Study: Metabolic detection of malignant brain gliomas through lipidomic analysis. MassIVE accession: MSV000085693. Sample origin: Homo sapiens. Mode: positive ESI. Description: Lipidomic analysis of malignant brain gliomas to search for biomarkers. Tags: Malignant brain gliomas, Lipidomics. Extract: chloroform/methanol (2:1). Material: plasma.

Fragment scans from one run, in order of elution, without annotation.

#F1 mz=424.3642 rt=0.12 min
| m/e | Abundance |
| :-: | :-: |
| 88.113 | 100 |
| 90.977 | 14 |
| 220.935 | 5 |
| 288.925 | 5 |

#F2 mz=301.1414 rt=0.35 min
| m/e | Abundance |
| :-: | :-: |
| 82.111 | 2 |
| 82.116 | 1 |
| 90.977 | 2 |
| 102.092 | 7 |
| 104.992 | 2 |
| 106.066 | 11 |
| 164.920 | 11 |
| 186.912 | 3 |
| 301.142 | 100 |

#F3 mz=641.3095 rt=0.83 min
| m/e | Abundance |
| :-: | :-: |
| 269.129 | 6 |
| 297.124 | 91 |
| 298.127 | 11 |
| 299.140 | 6 |
| 309.121 | 6 |
| 583.256 | 100 |
| 584.259 | 23 |
| 605.238 | 33 |
| 606.241 | 10 |

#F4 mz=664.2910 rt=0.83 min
| m/e | Abundance |
| :-: | :-: |
| 269.128 | 5 |
| 297.124 | 82 |
| 298.127 | 9 |
| 299.139 | 7 |
| 583.256 | 100 |
| 584.259 | 24 |

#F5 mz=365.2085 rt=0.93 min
| m/e | Abundance |
| :-: | :-: |
| 57.071 | 5 |
| 71.086 | 5 |
| 95.086 | 4 |
| 113.000 | 60 |
| 169.026 | 100 |
| 302.297 | 5 |

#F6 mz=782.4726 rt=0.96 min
| m/e | Abundance |
| :-: | :-: |
| 88.076 | 7 |
| 102.092 | 4 |
| 104.107 | 4 |
| 256.264 | 28 |
| 274.275 | 7 |
| 275.278 | 4 |
| 318.301 | 100 |
| 319.304 | 13 |

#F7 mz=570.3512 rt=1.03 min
| m/e | Abundance |
| :-: | :-: |
| 60.082 | 4 |
| 86.097 | 21 |
| 125.000 | 6 |
| 139.016 | 6 |
| 184.074 | 100 |
| 198.089 | 7 |
| 512.299 | 46 |
| 513.303 | 8 |

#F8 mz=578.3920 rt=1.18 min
| m/e | Abundance |
| :-: | :-: |
| 86.097 | 13 |
| 125.000 | 6 |
| 184.074 | 100 |
| 520.341 | 21 |
| 521.344 | 5 |

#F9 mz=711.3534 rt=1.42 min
| m/e | Abundance |
| :-: | :-: |
| 59.061 | 100 |
| 74.097 | 11 |
| 711.354 | 27 |

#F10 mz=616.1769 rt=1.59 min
| m/e | Abundance |
| :-: | :-: |
| 89.060 | 7 |
| 114.103 | 2 |
| 133.086 | 3 |
| 416.259 | 2 |
| 497.146 | 2 |
| 498.151 | 28 |
| 499.155 | 6 |
| 557.165 | 46 |
| 558.168 | 12 |
| 616.178 | 100 |

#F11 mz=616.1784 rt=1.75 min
| m/e | Abundance |
| :-: | :-: |
| 89.060 | 17 |
| 133.087 | 8 |
| 299.140 | 13 |
| 415.254 | 4 |
| 416.258 | 7 |
| 498.151 | 31 |
| 499.154 | 8 |
| 557.165 | 50 |
| 558.168 | 13 |
| 616.178 | 100 |

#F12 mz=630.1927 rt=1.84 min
| m/e | Abundance |
| :-: | :-: |
| 59.061 | 1 |
| 497.139 | 2 |
| 498.151 | 33 |
| 499.155 | 10 |
| 557.164 | 25 |
| 558.169 | 7 |
| 571.180 | 20 |
| 572.183 | 5 |
| 630.193 | 100 |

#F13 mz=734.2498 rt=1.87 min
| m/e | Abundance |
| :-: | :-: |
| 498.152 | 10 |
| 557.165 | 21 |
| 558.167 | 5 |
| 571.180 | 14 |
| 630.194 | 100 |
| 631.197 | 28 |

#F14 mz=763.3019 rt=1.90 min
| m/e | Abundance |
| :-: | :-: |
| 498.151 | 10 |
| 557.165 | 16 |
| 558.169 | 4 |
| 571.180 | 15 |
| 616.175 | 10 |
| 630.193 | 100 |
| 631.197 | 27 |

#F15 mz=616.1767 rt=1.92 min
| m/e | Abundance |
| :-: | :-: |
| 498.151 | 29 |
| 499.155 | 8 |
| 557.164 | 50 |
| 558.167 | 11 |
| 616.178 | 100 |

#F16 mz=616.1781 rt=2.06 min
| m/e | Abundance |
| :-: | :-: |
| 59.061 | 4 |
| 497.147 | 2 |
| 498.151 | 30 |
| 499.154 | 7 |
| 557.165 | 44 |
| 558.166 | 11 |
| 616.178 | 100 |

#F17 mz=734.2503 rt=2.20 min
| m/e | Abundance |
| :-: | :-: |
| 498.149 | 10 |
| 499.155 | 4 |
| 557.165 | 16 |
| 558.171 | 5 |
| 571.179 | 16 |
| 572.183 | 5 |
| 630.193 | 100 |
| 631.197 | 29 |

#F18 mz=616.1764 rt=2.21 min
| m/e | Abundance |
| :-: | :-: |
| 59.061 | 3 |
| 497.146 | 3 |
| 498.152 | 29 |
| 499.154 | 6 |
| 557.165 | 45 |
| 558.165 | 11 |
| 616.178 | 100 |

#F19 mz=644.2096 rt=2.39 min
| m/e | Abundance |
| :-: | :-: |
| 59.061 | 7 |
| 299.140 | 8 |
| 497.145 | 2 |
| 498.151 | 34 |
| 499.157 | 12 |
| 571.180 | 42 |
| 572.182 | 11 |
| 644.209 | 100 |

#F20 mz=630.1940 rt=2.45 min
| m/e | Abundance |
| :-: | :-: |
| 59.061 | 9 |
| 497.148 | 1 |
| 498.150 | 25 |
| 498.675 | 1 |
| 499.156 | 8 |
| 557.164 | 26 |
| 558.165 | 7 |
| 571.179 | 22 |
| 572.181 | 5 |
| 630.193 | 100 |

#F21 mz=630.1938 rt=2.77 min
| m/e | Abundance |
| :-: | :-: |
| 59.061 | 14 |
| 80.957 | 2 |
| 152.987 | 2 |
| 364.240 | 2 |
| 498.151 | 32 |
| 499.157 | 3 |
| 557.166 | 21 |
| 558.168 | 5 |
| 571.177 | 20 |
| 630.194 | 100 |

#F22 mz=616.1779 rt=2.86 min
| m/e | Abundance |
| :-: | :-: |
| 59.061 | 14 |
| 72.058 | 3 |
| 91.930 | 4 |
| 215.023 | 2 |
| 497.148 | 4 |
| 498.151 | 25 |
| 499.150 | 3 |
| 557.165 | 42 |
| 558.163 | 6 |
| 616.178 | 100 |

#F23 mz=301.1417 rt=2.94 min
| m/e | Abundance |
| :-: | :-: |
| 51.978 | 2 |
| 59.061 | 3 |
| 80.949 | 2 |
| 89.060 | 2 |
| 106.066 | 5 |
| 112.069 | 2 |
| 112.100 | 4 |
| 164.921 | 3 |
| 261.304 | 2 |
| 301.142 | 100 |

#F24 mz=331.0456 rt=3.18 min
| m/e | Abundance |
| :-: | :-: |
| 56.966 | 36 |
| 125.108 | 8 |
| 199.077 | 23 |
| 201.056 | 9 |
| 225.055 | 57 |
| 243.066 | 59 |
| 269.047 | 19 |
| 287.055 | 97 |
| 305.068 | 26 |
| 331.046 | 100 |

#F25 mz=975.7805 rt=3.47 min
| m/e | Abundance |
| :-: | :-: |
| 327.228 | 19 |
| 670.544 | 13 |
| 671.541 | 100 |
| 672.544 | 24 |
| 975.779 | 20 |

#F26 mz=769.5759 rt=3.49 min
| m/e | Abundance |
| :-: | :-: |
| 59.061 | 4 |
| 163.016 | 2 |
| 329.243 | 16 |
| 330.248 | 2 |
| 343.261 | 1 |
| 429.277 | 10 |
| 462.327 | 1 |
| 463.322 | 9 |
| 503.312 | 2 |
| 769.575 | 100 |

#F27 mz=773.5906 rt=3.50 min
| m/e | Abundance |
| :-: | :-: |
| 59.061 | 7 |
| 184.074 | 11 |
| 192.907 | 2 |
| 254.804 | 2 |
| 516.012 | 2 |
| 773.591 | 100 |

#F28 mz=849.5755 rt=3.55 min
| m/e | Abundance |
| :-: | :-: |
| 59.061 | 6 |
| 91.929 | 7 |
| 219.175 | 100 |
| 220.178 | 12 |
| 350.172 | 60 |
| 568.340 | 14 |
| 569.338 | 5 |
| 786.508 | 5 |
| 849.576 | 22 |

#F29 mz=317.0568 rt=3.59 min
| m/e | Abundance |
| :-: | :-: |
| 90.977 | 2 |
| 91.930 | 2 |
| 104.993 | 2 |
| 169.056 | 2 |
| 231.056 | 40 |
| 243.056 | 6 |
| 256.262 | 2 |
| 289.061 | 36 |
| 299.047 | 2 |
| 317.057 | 100 |

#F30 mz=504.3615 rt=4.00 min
| m/e | Abundance |
| :-: | :-: |
| 59.061 | 100 |
| 235.052 | 15 |
| 291.115 | 13 |
| 347.177 | 21 |
| 403.241 | 9 |
| 459.303 | 13 |
| 504.362 | 15 |

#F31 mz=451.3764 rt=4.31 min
| m/e | Abundance |
| :-: | :-: |
| 59.061 | 25 |
| 60.065 | 2 |
| 114.092 | 3 |
| 451.376 | 100 |

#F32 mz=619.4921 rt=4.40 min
| m/e | Abundance |
| :-: | :-: |
| 59.061 | 11 |
| 337.235 | 4 |
| 339.251 | 57 |
| 340.254 | 5 |
| 619.493 | 100 |

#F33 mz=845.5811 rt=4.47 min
| m/e | Abundance |
| :-: | :-: |
| 59.061 | 24 |
| 184.074 | 17 |
| 203.144 | 5 |
| 217.159 | 15 |
| 219.175 | 100 |
| 220.177 | 6 |
| 260.163 | 7 |
| 347.178 | 4 |
| 806.646 | 5 |
| 845.574 | 6 |

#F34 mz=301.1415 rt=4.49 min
| m/e | Abundance |
| :-: | :-: |
| 89.060 | 2 |
| 90.977 | 3 |
| 102.092 | 2 |
| 106.066 | 4 |
| 112.100 | 2 |
| 164.920 | 3 |
| 169.076 | 2 |
| 186.914 | 2 |
| 279.121 | 2 |
| 301.142 | 100 |

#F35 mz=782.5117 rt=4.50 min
| m/e | Abundance |
| :-: | :-: |
| 161.096 | 5 |
| 203.143 | 9 |
| 217.159 | 11 |
| 219.175 | 100 |
| 220.178 | 8 |
| 260.165 | 45 |
| 303.171 | 10 |
| 346.177 | 15 |
| 564.344 | 6 |
| 782.502 | 8 |

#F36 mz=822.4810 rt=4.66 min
| m/e | Abundance |
| :-: | :-: |
| 91.936 | 4 |
| 129.883 | 2 |
| 184.074 | 11 |
| 216.924 | 2 |
| 353.028 | 23 |
| 762.717 | 2 |
| 822.484 | 100 |

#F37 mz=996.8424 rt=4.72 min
| m/e | Abundance |
| :-: | :-: |
| 242.250 | 26 |
| 280.264 | 41 |
| 298.274 | 34 |
| 316.287 | 5 |
| 370.818 | 4 |
| 526.485 | 100 |
| 527.489 | 9 |
| 778.305 | 5 |
| 808.699 | 4 |
| 935.530 | 4 |

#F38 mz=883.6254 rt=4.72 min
| m/e | Abundance |
| :-: | :-: |
| 127.112 | 5 |
| 184.074 | 12 |
| 264.988 | 4 |
| 301.143 | 14 |
| 327.255 | 20 |
| 413.267 | 100 |
| 413.319 | 5 |
| 414.272 | 18 |
| 493.350 | 76 |
| 494.357 | 17 |

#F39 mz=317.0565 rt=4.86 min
| m/e | Abundance |
| :-: | :-: |
| 90.977 | 9 |
| 91.929 | 2 |
| 231.056 | 42 |
| 243.058 | 2 |
| 248.967 | 6 |
| 271.050 | 3 |
| 289.061 | 37 |
| 290.065 | 3 |
| 317.057 | 100 |

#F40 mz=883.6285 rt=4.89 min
| m/e | Abundance |
| :-: | :-: |
| 86.097 | 8 |
| 184.074 | 23 |
| 301.140 | 9 |
| 327.252 | 10 |
| 413.268 | 100 |
| 414.273 | 8 |
| 493.351 | 90 |
| 494.356 | 22 |
| 724.669 | 7 |
| 875.204 | 26 |

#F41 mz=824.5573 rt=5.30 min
| m/e | Abundance |
| :-: | :-: |
| 86.097 | 16 |
| 125.000 | 11 |
| 184.074 | 100 |
| 756.552 | 10 |
| 788.579 | 4 |

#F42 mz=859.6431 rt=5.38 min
| m/e | Abundance |
| :-: | :-: |
| 184.073 | 20 |
| 301.142 | 5 |
| 413.267 | 100 |
| 413.319 | 5 |
| 414.271 | 18 |
| 469.363 | 4 |

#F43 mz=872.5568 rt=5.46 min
| m/e | Abundance |
| :-: | :-: |
| 86.097 | 24 |
| 125.000 | 11 |
| 184.074 | 100 |
| 872.557 | 10 |

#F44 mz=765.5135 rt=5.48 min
| m/e | Abundance |
| :-: | :-: |
| 86.097 | 36 |
| 146.982 | 34 |
| 282.280 | 12 |
| 514.461 | 63 |
| 515.463 | 14 |
| 638.452 | 28 |
| 697.526 | 100 |
| 698.533 | 27 |

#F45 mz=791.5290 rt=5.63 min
| m/e | Abundance |
| :-: | :-: |
| 86.097 | 39 |
| 146.982 | 31 |
| 184.074 | 20 |
| 540.476 | 75 |
| 541.482 | 18 |
| 664.470 | 27 |
| 723.541 | 100 |
| 724.546 | 31 |

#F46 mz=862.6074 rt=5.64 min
| m/e | Abundance |
| :-: | :-: |
| 60.082 | 5 |
| 86.097 | 19 |
| 125.000 | 9 |
| 184.074 | 100 |
| 804.555 | 22 |
| 805.554 | 7 |

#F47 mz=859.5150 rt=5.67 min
| m/e | Abundance |
| :-: | :-: |
| 86.097 | 39 |
| 91.936 | 8 |
| 146.982 | 34 |
| 184.074 | 9 |
| 262.252 | 34 |
| 540.477 | 65 |
| 541.480 | 22 |
| 664.468 | 23 |
| 723.539 | 100 |
| 724.547 | 33 |

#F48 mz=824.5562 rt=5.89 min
| m/e | Abundance |
| :-: | :-: |
| 86.097 | 17 |
| 125.000 | 10 |
| 184.074 | 100 |
| 824.557 | 13 |

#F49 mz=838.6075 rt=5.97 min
| m/e | Abundance |
| :-: | :-: |
| 86.097 | 21 |
| 125.000 | 8 |
| 184.074 | 100 |
| 780.555 | 21 |
| 781.560 | 8 |

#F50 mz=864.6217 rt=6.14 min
| m/e | Abundance |
| :-: | :-: |
| 86.097 | 18 |
| 125.000 | 10 |
| 184.074 | 100 |
| 806.572 | 19 |
| 807.575 | 7 |

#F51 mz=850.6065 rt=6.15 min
| m/e | Abundance |
| :-: | :-: |
| 86.097 | 19 |
| 125.000 | 10 |
| 184.074 | 100 |
| 355.070 | 4 |
| 792.555 | 14 |

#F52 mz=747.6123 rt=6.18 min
| m/e | Abundance |
| :-: | :-: |
| 86.097 | 13 |
| 125.000 | 7 |
| 184.074 | 100 |
| 689.559 | 12 |

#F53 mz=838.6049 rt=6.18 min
| m/e | Abundance |
| :-: | :-: |
| 86.097 | 20 |
| 125.000 | 10 |
| 184.074 | 100 |
| 185.077 | 4 |
| 780.555 | 16 |
| 781.558 | 6 |

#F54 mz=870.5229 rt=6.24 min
| m/e | Abundance |
| :-: | :-: |
| 86.097 | 45 |
| 146.982 | 56 |
| 184.074 | 55 |
| 313.275 | 8 |
| 619.469 | 40 |
| 620.473 | 15 |
| 743.459 | 10 |
| 802.536 | 100 |
| 803.538 | 34 |

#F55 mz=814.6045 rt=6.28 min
| m/e | Abundance |
| :-: | :-: |
| 86.097 | 14 |
| 125.000 | 8 |
| 184.074 | 100 |
| 756.554 | 21 |
| 757.558 | 6 |

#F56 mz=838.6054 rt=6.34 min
| m/e | Abundance |
| :-: | :-: |
| 86.097 | 14 |
| 125.000 | 8 |
| 184.074 | 100 |
| 780.555 | 20 |
| 781.560 | 6 |

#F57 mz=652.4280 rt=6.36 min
| m/e | Abundance |
| :-: | :-: |
| 59.061 | 69 |
| 80.948 | 9 |
| 88.113 | 4 |
| 90.977 | 4 |
| 548.465 | 52 |
| 549.470 | 12 |
| 584.442 | 100 |
| 585.448 | 24 |

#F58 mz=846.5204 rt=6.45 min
| m/e | Abundance |
| :-: | :-: |
| 67.055 | 5 |
| 86.097 | 41 |
| 146.982 | 82 |
| 184.074 | 25 |
| 234.216 | 5 |
| 573.488 | 6 |
| 595.471 | 21 |
| 719.463 | 14 |
| 778.537 | 100 |
| 779.539 | 28 |

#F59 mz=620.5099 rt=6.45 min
| m/e | Abundance |
| :-: | :-: |
| 59.061 | 100 |
| 334.252 | 17 |
| 544.450 | 25 |
| 545.452 | 9 |

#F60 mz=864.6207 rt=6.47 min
| m/e | Abundance |
| :-: | :-: |
| 86.097 | 24 |
| 125.000 | 8 |
| 146.982 | 10 |
| 184.074 | 100 |
| 804.551 | 5 |
| 805.553 | 5 |
| 806.567 | 19 |
| 807.575 | 8 |

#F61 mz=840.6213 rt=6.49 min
| m/e | Abundance |
| :-: | :-: |
| 86.097 | 18 |
| 125.000 | 9 |
| 184.074 | 100 |
| 782.570 | 20 |
| 783.574 | 6 |

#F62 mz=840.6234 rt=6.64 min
| m/e | Abundance |
| :-: | :-: |
| 60.082 | 4 |
| 86.097 | 15 |
| 125.000 | 8 |
| 184.074 | 100 |
| 782.570 | 16 |
| 783.575 | 5 |

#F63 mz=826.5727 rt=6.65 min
| m/e | Abundance |
| :-: | :-: |
| 86.097 | 18 |
| 125.000 | 10 |
| 184.074 | 100 |
| 826.573 | 13 |

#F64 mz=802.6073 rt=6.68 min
| m/e | Abundance |
| :-: | :-: |
| 86.097 | 17 |
| 125.000 | 9 |
| 184.074 | 100 |
| 744.555 | 18 |
| 745.557 | 4 |

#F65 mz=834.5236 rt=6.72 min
| m/e | Abundance |
| :-: | :-: |
| 86.097 | 23 |
| 125.000 | 12 |
| 146.982 | 13 |
| 184.074 | 100 |
| 185.077 | 15 |
| 583.471 | 4 |
| 766.538 | 15 |
| 767.545 | 4 |

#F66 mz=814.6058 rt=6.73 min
| m/e | Abundance |
| :-: | :-: |
| 86.097 | 18 |
| 125.000 | 8 |
| 184.074 | 100 |
| 756.556 | 19 |
| 757.557 | 5 |

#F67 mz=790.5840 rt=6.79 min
| m/e | Abundance |
| :-: | :-: |
| 86.097 | 19 |
| 125.000 | 11 |
| 184.074 | 100 |
| 790.576 | 8 |

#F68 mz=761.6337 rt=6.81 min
| m/e | Abundance |
| :-: | :-: |
| 86.097 | 14 |
| 125.000 | 8 |
| 184.074 | 100 |
| 703.576 | 12 |

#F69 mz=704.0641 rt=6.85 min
| m/e | Abundance |
| :-: | :-: |
| 86.097 | 19 |
| 125.000 | 11 |
| 184.074 | 100 |
| 185.077 | 5 |

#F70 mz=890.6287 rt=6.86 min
| m/e | Abundance |
| :-: | :-: |
| 86.097 | 20 |
| 125.000 | 10 |
| 184.074 | 100 |
| 832.586 | 20 |
| 833.591 | 9 |

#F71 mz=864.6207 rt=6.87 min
| m/e | Abundance |
| :-: | :-: |
| 86.097 | 16 |
| 125.000 | 10 |
| 184.074 | 100 |
| 806.571 | 22 |
| 807.573 | 6 |

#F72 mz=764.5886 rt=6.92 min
| m/e | Abundance |
| :-: | :-: |
| 86.097 | 16 |
| 125.000 | 8 |
| 184.074 | 100 |
| 185.077 | 11 |
| 186.078 | 4 |
| 705.581 | 4 |
| 706.537 | 14 |

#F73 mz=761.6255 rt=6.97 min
| m/e | Abundance |
| :-: | :-: |
| 86.097 | 14 |
| 125.000 | 8 |
| 184.074 | 100 |
| 703.575 | 10 |

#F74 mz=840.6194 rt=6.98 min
| m/e | Abundance |
| :-: | :-: |
| 86.097 | 18 |
| 125.000 | 8 |
| 184.074 | 100 |
| 782.571 | 16 |
| 783.574 | 6 |

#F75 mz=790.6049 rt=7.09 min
| m/e | Abundance |
| :-: | :-: |
| 86.097 | 16 |
| 125.000 | 8 |
| 184.074 | 100 |
| 732.554 | 20 |
| 733.557 | 6 |

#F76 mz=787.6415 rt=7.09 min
| m/e | Abundance |
| :-: | :-: |
| 86.097 | 15 |
| 125.000 | 8 |
| 184.074 | 100 |
| 729.592 | 11 |
| 730.595 | 4 |

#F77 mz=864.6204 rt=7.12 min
| m/e | Abundance |
| :-: | :-: |
| 86.097 | 17 |
| 125.000 | 9 |
| 184.074 | 100 |
| 806.571 | 18 |
| 807.575 | 8 |

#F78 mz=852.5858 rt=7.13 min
| m/e | Abundance |
| :-: | :-: |
| 86.097 | 20 |
| 125.000 | 11 |
| 184.074 | 100 |
| 852.589 | 10 |

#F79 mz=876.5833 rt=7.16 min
| m/e | Abundance |
| :-: | :-: |
| 86.097 | 18 |
| 125.000 | 9 |
| 184.074 | 100 |
| 876.589 | 15 |

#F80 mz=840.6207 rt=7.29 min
| m/e | Abundance |
| :-: | :-: |
| 86.097 | 17 |
| 125.000 | 10 |
| 184.074 | 100 |
| 782.570 | 15 |
| 783.574 | 5 |

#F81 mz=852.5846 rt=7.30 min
| m/e | Abundance |
| :-: | :-: |
| 86.097 | 21 |
| 125.000 | 11 |
| 184.074 | 100 |
| 852.590 | 15 |

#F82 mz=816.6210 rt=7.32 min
| m/e | Abundance |
| :-: | :-: |
| 86.097 | 16 |
| 125.000 | 8 |
| 184.074 | 100 |
| 758.570 | 16 |
| 759.573 | 5 |

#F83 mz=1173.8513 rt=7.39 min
| m/e | Abundance |
| :-: | :-: |
| 86.097 | 30 |
| 125.000 | 12 |
| 146.982 | 14 |
| 184.074 | 100 |
| 597.488 | 8 |
| 758.572 | 10 |
| 780.554 | 21 |
| 781.550 | 4 |
| 830.563 | 7 |

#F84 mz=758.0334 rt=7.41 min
| m/e | Abundance |
| :-: | :-: |
| 86.097 | 14 |
| 125.000 | 7 |
| 184.074 | 100 |

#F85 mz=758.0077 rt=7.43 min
| m/e | Abundance |
| :-: | :-: |
| 86.097 | 19 |
| 125.000 | 11 |
| 184.074 | 100 |

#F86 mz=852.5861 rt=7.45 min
| m/e | Abundance |
| :-: | :-: |
| 86.097 | 19 |
| 125.000 | 12 |
| 184.074 | 100 |
| 852.589 | 16 |

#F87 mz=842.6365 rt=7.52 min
| m/e | Abundance |
| :-: | :-: |
| 86.097 | 17 |
| 125.000 | 9 |
| 184.074 | 100 |
| 784.586 | 16 |
| 785.589 | 6 |

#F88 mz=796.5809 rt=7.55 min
| m/e | Abundance |
| :-: | :-: |
| 60.082 | 4 |
| 86.097 | 23 |
| 125.000 | 10 |
| 146.982 | 5 |
| 184.074 | 100 |
| 185.077 | 4 |

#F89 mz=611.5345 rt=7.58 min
| m/e | Abundance |
| :-: | :-: |
| 280.264 | 100 |
| 281.267 | 10 |
| 490.463 | 28 |
| 491.467 | 7 |

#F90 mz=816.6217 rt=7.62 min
| m/e | Abundance |
| :-: | :-: |
| 86.097 | 17 |
| 125.000 | 9 |
| 184.074 | 100 |
| 758.570 | 18 |
| 759.575 | 6 |

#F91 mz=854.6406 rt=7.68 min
| m/e | Abundance |
| :-: | :-: |
| 86.097 | 19 |
| 125.000 | 9 |
| 184.074 | 100 |
| 185.077 | 5 |
| 796.586 | 23 |
| 797.592 | 8 |

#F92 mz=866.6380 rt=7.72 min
| m/e | Abundance |
| :-: | :-: |
| 86.097 | 16 |
| 125.000 | 9 |
| 184.074 | 100 |
| 808.585 | 18 |
| 809.589 | 6 |

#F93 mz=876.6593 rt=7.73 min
| m/e | Abundance |
| :-: | :-: |
| 86.097 | 20 |
| 125.000 | 9 |
| 184.074 | 100 |
| 264.268 | 5 |
| 818.607 | 19 |
| 819.609 | 7 |

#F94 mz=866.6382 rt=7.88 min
| m/e | Abundance |
| :-: | :-: |
| 86.097 | 18 |
| 125.000 | 9 |
| 184.074 | 100 |
| 808.585 | 18 |
| 809.589 | 6 |

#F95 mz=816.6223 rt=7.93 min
| m/e | Abundance |
| :-: | :-: |
| 86.097 | 16 |
| 125.000 | 8 |
| 184.074 | 100 |
| 758.570 | 20 |
| 759.574 | 6 |

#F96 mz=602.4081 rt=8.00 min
| m/e | Abundance |
| :-: | :-: |
| 59.061 | 100 |
| 530.455 | 23 |
| 531.458 | 5 |
| 566.432 | 5 |
| 602.407 | 53 |

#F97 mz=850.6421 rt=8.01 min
| m/e | Abundance |
| :-: | :-: |
| 86.097 | 15 |
| 125.000 | 9 |
| 184.074 | 100 |
| 792.591 | 15 |
| 793.590 | 5 |

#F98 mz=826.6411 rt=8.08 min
| m/e | Abundance |
| :-: | :-: |
| 86.097 | 15 |
| 125.000 | 8 |
| 184.074 | 100 |
| 768.591 | 17 |
| 769.596 | 5 |

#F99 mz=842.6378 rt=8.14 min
| m/e | Abundance |
| :-: | :-: |
| 60.082 | 4 |
| 86.097 | 17 |
| 125.000 | 9 |
| 184.074 | 100 |
| 784.585 | 19 |
| 785.591 | 6 |

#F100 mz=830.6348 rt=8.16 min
| m/e | Abundance |
| :-: | :-: |
| 86.097 | 15 |
| 125.000 | 7 |
| 184.074 | 100 |
| 185.077 | 6 |
| 772.587 | 15 |
| 773.590 | 5 |
